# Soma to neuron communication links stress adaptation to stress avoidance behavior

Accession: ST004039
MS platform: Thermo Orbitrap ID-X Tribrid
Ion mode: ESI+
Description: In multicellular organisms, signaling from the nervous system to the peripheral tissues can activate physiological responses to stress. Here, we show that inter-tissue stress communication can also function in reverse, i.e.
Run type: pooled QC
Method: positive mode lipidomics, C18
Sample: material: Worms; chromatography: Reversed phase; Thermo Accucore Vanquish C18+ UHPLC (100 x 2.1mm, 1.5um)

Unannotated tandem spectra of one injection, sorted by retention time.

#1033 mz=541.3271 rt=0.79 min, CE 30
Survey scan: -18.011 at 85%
127.1227 100
84.0807 20
59.0378 11

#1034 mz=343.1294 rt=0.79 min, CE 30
343.1289 100
260.1499 89
301.0924 43
60.0807 37
100.1121 33
203.8411 32
333.0225 31
230.7566 29

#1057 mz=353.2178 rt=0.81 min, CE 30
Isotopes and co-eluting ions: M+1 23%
353.2195 100
253.1297 69
213.0979 27
196.0710 24
123.1167 11
284.8493 9
178.2101 8
250.7599 8

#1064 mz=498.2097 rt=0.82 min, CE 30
83.0604 100
88.7475 64
65.0179 61
72.3556 59
54.6070 57
76.2879 56
170.5110 56

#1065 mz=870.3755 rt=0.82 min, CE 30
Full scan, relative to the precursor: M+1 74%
184.0734 100
455.1700 55
456.1715 33
454.1730 24
105.9008 17

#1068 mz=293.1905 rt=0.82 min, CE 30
101.0595 100
72.0806 79
86.0963 68
191.8889 66
143.8526 63
120.9325 62

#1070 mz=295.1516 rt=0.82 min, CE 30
133.0645 100
149.0236 76
295.1511 29
72.0809 24
259.1716 17
52.9390 13

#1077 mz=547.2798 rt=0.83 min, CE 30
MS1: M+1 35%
133.0759 100
134.0794 2

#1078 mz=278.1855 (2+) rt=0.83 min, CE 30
171.1253 100
258.1696 53
278.1843 49
123.1168 41
216.1234 40
149.0235 24
159.0658 21
171.6263 20
115.0752 18
140.1437 14
380.2755 14
210.1230 13
246.1013 12
163.2720 11

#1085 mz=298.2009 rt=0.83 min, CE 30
167.1427 100
123.1166 56
242.1383 56
109.1011 51
298.2021 47
216.1238 45
198.1229 45
95.0463 31
60.0808 29

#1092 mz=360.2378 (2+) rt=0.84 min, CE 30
362.7588 100
220.1176 81
312.7135 30
102.0910 26
88.0753 23
541.3508 18
363.2619 15
202.1071 14
123.1170 13
585.3757 12
362.2484 12
341.2426 9
212.1647 9
140.1432 7

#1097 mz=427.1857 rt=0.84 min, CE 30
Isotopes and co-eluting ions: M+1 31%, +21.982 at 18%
213.0986 100
120.0806 96
123.1172 24
240.2231 15
231.1682 13
166.0866 13
62.0814 12
244.9566 11

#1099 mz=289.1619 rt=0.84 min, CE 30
213.1965 100
195.1849 58
271.2375 43
169.0868 41
95.0356 37
136.0934 35

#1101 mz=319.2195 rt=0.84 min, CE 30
319.2195 100
109.9276 38
55.9785 36
167.1692 35
101.8700 35
202.8603 32

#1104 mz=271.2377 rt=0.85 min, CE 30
127.0755 100
123.1167 92
58.0652 91
271.2414 88
127.1119 72
125.0957 58
167.1060 56
109.1012 56
99.0806 50
102.0914 45
100.1122 43
88.8622 39
69.0696 39
121.1007 39

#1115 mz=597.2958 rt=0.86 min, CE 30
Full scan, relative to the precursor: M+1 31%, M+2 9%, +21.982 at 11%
183.0915 100
184.0950 2

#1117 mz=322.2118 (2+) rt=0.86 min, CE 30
322.2079 100
102.0914 90
193.1378 83
215.1520 69
100.1124 69
123.1168 57
216.1226 43
272.1669 36
192.2878 33

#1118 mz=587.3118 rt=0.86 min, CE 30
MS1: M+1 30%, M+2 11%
173.1070 100
173.1355 2
544.5677 2
577.4913 2

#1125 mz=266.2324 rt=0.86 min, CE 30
60.0807 100
248.2034 6
102.0911 5
150.1281 4
117.9329 4
222.1862 4

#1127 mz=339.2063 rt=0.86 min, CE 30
148.1125 100
207.1397 79
57.0326 51
168.9556 49
321.2435 47
288.8328 45

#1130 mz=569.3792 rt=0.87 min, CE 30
569.3777 100
298.2017 85
362.7596 71
437.3411 44
84.0812 34
133.0594 34
202.1091 32
209.7594 30
208.7830 29

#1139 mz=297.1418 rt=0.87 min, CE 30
297.1388 100
133.0641 34
123.1167 29
123.0802 26
121.1013 20
104.1360 18
111.0898 18
109.1013 18
100.8708 17
137.0964 15

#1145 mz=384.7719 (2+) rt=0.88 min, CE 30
102.0911 100
384.7718 71
585.3741 52
123.1165 19
586.3771 14
202.1070 10
284.1854 9
234.1770 6
128.1067 5
184.1694 4
302.1958 3
81.0698 3
402.2127 3
707.4806 3

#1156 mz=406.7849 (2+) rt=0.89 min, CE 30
406.7846 100
102.0911 86
629.3995 49
146.1178 29
356.7423 24
123.1169 23
630.4022 19
585.3730 13
256.1892 9
90.3093 9
89.9692 9
202.1088 8
423.2285 8
811.5654 8

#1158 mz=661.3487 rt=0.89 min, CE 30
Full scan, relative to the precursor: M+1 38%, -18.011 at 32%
247.1440 100
184.0728 11
469.2319 4
359.2851 4
257.0647 3

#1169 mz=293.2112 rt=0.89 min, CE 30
293.2138 100
101.0597 85
137.0960 53
120.0809 49
233.1907 40
66.8886 37

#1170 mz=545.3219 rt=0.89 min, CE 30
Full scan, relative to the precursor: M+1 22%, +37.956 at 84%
131.1177 100
119.0857 9
155.3047 5
112.2391 4
342.1001 4
142.7128 4

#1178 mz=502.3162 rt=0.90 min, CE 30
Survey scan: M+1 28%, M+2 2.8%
88.1119 100
89.1073 2

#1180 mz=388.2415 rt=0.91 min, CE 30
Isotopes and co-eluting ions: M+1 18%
184.1694 100
388.2414 5
185.1721 4
144.1017 4
88.1121 3
84.0807 3
184.1908 3
184.1474 3
123.1178 2

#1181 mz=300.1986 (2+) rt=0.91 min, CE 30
193.1383 100
102.0911 82
300.1983 70
216.1228 63
123.1165 58
302.1961 46
416.2276 31
202.1072 19
193.6399 18
159.0652 17
345.2391 9
234.1780 8
81.0697 7
424.3048 7

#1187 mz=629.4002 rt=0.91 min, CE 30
629.4050 100
246.1333 50
184.1697 49
328.2104 43
214.1798 40
184.0733 29
173.8195 21
84.0805 20
102.0911 18
353.1285 17
72.9675 17
476.2177 16

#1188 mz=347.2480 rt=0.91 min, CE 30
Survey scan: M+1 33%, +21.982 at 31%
347.2501 100
58.9175 6
249.2973 6
129.8757 5

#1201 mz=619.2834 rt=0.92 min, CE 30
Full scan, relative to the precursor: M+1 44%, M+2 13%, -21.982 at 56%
205.0792 100
164.0401 11
206.0833 2

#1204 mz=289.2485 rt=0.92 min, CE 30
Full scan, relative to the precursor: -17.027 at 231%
169.0861 100
213.1960 87
289.2508 75
60.0266 64

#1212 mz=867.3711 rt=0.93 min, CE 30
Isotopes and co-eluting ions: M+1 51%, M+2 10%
453.1667 100
184.0737 18
454.1702 8
437.1950 5
453.0844 3
142.0534 3
96.9796 3
185.0503 3

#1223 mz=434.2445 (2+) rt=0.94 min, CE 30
119.0853 100
120.0887 63
102.0913 39
135.0801 35
202.1072 31
334.7275 28
136.0838 26
123.1164 16
121.0922 16
485.2874 11
335.2298 11
137.0870 11
685.3883 11
284.1868 10

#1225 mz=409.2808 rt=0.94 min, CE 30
409.2836 100
196.0714 70
309.1926 65
252.1348 25

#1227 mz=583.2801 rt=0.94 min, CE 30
169.0762 100
521.9250 15
310.8103 13
64.9212 13
531.7228 12

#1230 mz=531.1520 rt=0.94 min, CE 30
263.0070 100
209.0111 88
471.1324 68
116.1068 59
119.0857 54
469.1166 53
307.0440 52
118.1226 44
88.1123 44
337.0561 39
265.0370 37
277.0373 36
491.4098 36
202.9846 33

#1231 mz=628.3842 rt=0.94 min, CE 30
214.1806 100
225.1113 52
184.0745 39
366.0387 32
120.8752 29
215.8857 27

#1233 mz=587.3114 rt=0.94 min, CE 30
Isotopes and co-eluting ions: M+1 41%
173.1071 100
174.1105 62
175.1141 13
354.1212 4
147.0178 4
213.2236 3
181.1099 3
104.8543 3

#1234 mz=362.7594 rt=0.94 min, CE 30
102.0911 100
362.7586 96
123.1170 95
69.0333 88
97.0648 76
99.0439 73
202.1084 65
155.0703 64
131.0702 48
104.9925 46

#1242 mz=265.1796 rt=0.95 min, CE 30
109.1012 100
161.0214 88
176.9556 75
183.1107 73

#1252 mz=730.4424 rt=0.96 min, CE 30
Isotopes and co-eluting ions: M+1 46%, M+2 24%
184.1693 100
316.2382 71
184.0731 70
565.4434 6

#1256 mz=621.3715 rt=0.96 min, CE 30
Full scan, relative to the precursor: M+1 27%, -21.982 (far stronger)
184.1694 100
621.3712 48
298.2015 34
467.3489 33
205.0797 22
207.0745 20
206.0824 19
166.1594 11
84.0808 8
184.0738 4
166.0346 3
174.9969 3
299.2029 3
281.1851 3

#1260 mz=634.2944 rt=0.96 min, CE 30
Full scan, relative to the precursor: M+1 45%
220.0898 100
184.0725 40
163.0322 10
71.9758 7

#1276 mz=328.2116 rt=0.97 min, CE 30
88.1117 100
85.0281 94
246.1341 88
109.1012 67
228.1895 54
213.8871 54

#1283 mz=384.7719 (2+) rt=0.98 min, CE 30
384.7720 100
334.7276 48
102.0911 41
585.3741 22
335.2290 22
123.1166 14
234.1779 13
284.6833 12
193.1382 9
314.7122 8
586.3813 7
184.1690 7
202.1068 7
284.1863 5

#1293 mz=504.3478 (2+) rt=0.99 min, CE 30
504.3489 100
334.7263 38
824.5190 26
140.1432 25
585.3735 24
341.2429 20
335.2283 19
123.1170 19
202.1075 18
284.1858 12
375.7662 11
825.5328 9
119.0859 9
353.7531 8

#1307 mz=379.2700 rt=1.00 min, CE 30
379.2703 100
60.5306 12
259.3764 12
245.6831 12
150.1612 11
108.1753 11
97.0643 10
88.8527 10
89.8350 9

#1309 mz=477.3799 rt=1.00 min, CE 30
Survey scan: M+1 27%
102.1275 100
120.0893 2

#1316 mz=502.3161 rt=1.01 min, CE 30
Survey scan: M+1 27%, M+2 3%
88.1119 100
89.1072 4
72.0807 3
129.0545 2

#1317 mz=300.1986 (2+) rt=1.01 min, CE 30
193.1383 100
250.1539 83
216.1225 57
143.0938 52
300.1997 45
123.1165 42
459.2711 31
202.1070 30
250.6555 25
302.1968 22
85.0646 18
159.0656 16
245.1499 16
345.2395 14

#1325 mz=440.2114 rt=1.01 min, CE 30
440.2114 100
88.1118 5
293.7813 4
109.1017 4
176.0918 4
290.3471 4
418.9377 4

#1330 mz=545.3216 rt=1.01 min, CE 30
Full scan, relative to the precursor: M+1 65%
131.1176 100
161.3843 4
307.5259 3
223.7351 3
416.5100 3
82.5599 3
78.5466 3

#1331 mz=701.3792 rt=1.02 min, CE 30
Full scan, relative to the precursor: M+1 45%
287.1754 100
184.0732 17
133.0761 7
288.1800 5
287.2166 4
123.1160 3
253.9259 3
202.1072 3
295.7058 2
319.0423 2

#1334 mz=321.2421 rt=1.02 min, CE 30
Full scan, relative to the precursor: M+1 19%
321.2450 100
137.0955 67
277.2185 61
169.1504 55
135.0799 55
65.9594 52
132.1375 52
167.1069 52
121.1024 46

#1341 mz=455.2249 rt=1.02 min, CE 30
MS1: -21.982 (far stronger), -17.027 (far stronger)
455.2261 100
88.1119 29
59.0604 25
53.8946 21

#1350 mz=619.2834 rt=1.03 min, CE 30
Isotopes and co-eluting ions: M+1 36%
205.0791 100
164.0406 10
184.0733 3
205.0540 3
113.8723 2
65.9349 2
509.9177 2
137.0428 2
132.0832 2
109.8750 2
78.8729 2
240.2978 2

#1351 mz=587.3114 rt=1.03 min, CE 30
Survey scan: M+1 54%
173.1071 100
587.3105 4
174.1118 4
172.0091 3
332.3444 3
219.7790 2

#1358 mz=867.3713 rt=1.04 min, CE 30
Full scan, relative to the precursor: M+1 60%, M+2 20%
453.1672 100
184.0741 11
437.1963 10
454.1712 6
433.3287 3
626.4587 3
282.8897 3
418.2709 3
108.1469 2

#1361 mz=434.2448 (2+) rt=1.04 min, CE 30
119.0853 100
120.0886 69
135.0802 35
376.2589 25
136.0836 24
121.0919 17
137.0863 10
334.7263 9
417.2158 7
130.0582 4
129.0549 4
335.2292 3
147.0655 3
111.0439 3

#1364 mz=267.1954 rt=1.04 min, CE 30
249.1858 100
121.1010 95
107.0851 68
95.0855 65
123.0807 60
146.8903 56
83.0505 51
104.0040 49
97.1012 49

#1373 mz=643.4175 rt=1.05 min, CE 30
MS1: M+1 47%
643.4196 100
298.2033 45
216.1234 44
228.1957 26
184.0732 24
499.3026 18
459.2676 14
349.0508 11

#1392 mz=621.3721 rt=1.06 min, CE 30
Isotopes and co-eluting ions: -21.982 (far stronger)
184.1692 100
621.3777 33
467.3472 16
298.2031 15
184.0742 11
550.3322 8
375.7284 7
102.0912 7
127.9151 6

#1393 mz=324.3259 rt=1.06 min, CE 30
324.3258 100
109.1010 6
58.0939 5
99.5754 5
53.6070 5
144.7817 5
147.3514 5
85.3892 4
111.0797 4

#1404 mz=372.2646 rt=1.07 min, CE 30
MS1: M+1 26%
372.2632 100
272.1759 59
88.1122 38
232.1460 36
91.0093 19
154.1939 17

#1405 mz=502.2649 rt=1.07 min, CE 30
88.1119 100

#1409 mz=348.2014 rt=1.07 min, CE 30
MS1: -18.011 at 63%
286.5240 100
182.6761 97
60.3513 94
79.4952 91
283.2499 89
114.7619 89
192.2142 86

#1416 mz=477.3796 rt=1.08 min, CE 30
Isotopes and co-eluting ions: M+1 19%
102.1275 100
103.1311 28
259.7622 4
215.4373 4
63.7907 3

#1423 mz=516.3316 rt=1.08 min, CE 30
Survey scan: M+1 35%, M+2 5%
102.1275 100

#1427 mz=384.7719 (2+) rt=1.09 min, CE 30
384.7719 100
334.7272 40
102.0911 26
335.2287 15
88.1119 15
234.1781 14
123.1170 14
284.6846 13
585.3707 10
184.1335 7
586.3786 7
264.6670 7
130.5147 6
82.5861 5

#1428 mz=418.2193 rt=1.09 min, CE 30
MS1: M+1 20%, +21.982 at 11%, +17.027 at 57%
119.0853 100
120.0887 97
121.0920 24
135.0810 3
122.0955 3
88.1120 2

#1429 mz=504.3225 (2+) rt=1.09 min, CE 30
334.7277 100
140.1437 82
341.2456 65
353.7546 63
454.3033 57
585.3746 54
123.1162 50
202.1073 48
335.2311 44
454.8067 32
824.5350 31
285.1844 30
284.6846 30
113.0598 29

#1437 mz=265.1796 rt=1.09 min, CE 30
135.1167 100
265.1795 93
88.0617 60

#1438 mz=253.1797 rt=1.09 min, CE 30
95.0856 100
253.1821 98
193.1602 93
83.0858 88
114.0233 83
114.8965 82

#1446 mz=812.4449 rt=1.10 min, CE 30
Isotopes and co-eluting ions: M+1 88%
398.2412 100
184.0735 9
399.2437 5
184.1705 3
398.3089 2
254.9270 2
489.2304 2

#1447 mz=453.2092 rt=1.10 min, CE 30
283.1146 100
299.2060 80
298.2013 51
431.3778 25
161.9035 25
166.1590 23

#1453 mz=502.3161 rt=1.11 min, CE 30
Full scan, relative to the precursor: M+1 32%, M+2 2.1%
88.1120 100

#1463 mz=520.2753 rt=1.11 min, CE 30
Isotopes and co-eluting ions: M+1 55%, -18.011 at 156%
113.0595 100
106.0863 13
438.1974 7
280.6691 3

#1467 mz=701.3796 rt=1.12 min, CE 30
287.1752 100
184.0728 56
437.1929 17
186.1152 11
573.2809 11
120.1005 11
624.3239 11
513.2760 10

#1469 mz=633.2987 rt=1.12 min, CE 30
184.0734 100
219.0951 73
311.9780 23
81.9113 21
180.0667 19

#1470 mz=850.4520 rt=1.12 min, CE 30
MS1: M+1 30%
437.1934 100
119.0856 3

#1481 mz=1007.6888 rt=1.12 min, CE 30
1007.6887 100
184.1695 32
341.2443 26
706.5013 20
184.0737 12
385.2696 11
423.3240 11
668.4453 10
140.1439 10
467.3436 9
285.1823 8
746.6519 7
987.5345 7
166.1583 7

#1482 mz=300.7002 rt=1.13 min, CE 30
113.0958 100
113.0597 99
65.3633 84
69.2430 78
263.8651 75
50.0931 72
55.3566 71

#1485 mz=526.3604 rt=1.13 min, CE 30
133.0856 100
89.0595 78
295.9068 67
153.0160 64
258.1057 63
483.6620 62
69.0143 61
178.0565 61
253.1410 56

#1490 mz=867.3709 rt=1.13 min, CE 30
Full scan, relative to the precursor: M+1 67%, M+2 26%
453.1679 100
437.1909 15
184.0722 11
454.1719 7
745.4279 2
193.7757 2
185.0763 2
522.0429 2

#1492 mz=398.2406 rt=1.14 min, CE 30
119.0853 100
398.2415 91
120.0886 53
69.0336 4
133.0647 4
102.0916 4
123.1171 3
111.0439 3
69.9802 3
56.9421 3
88.1122 3
226.0293 3

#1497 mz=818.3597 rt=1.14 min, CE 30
113.0594 100
173.0960 13
184.0730 12
119.0857 3
438.1989 3
135.0803 2
188.8634 2
107.0898 2
765.9380 2
449.1544 2
684.1862 2
294.3172 2
573.3594 2
171.1860 2

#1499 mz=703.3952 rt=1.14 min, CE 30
289.1910 100
184.0733 45
290.1934 9
678.6619 8

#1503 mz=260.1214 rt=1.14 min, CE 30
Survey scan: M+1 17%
204.0668 100
203.0638 39
205.0760 7
132.1690 5
171.0874 4
186.1125 4
94.1307 4
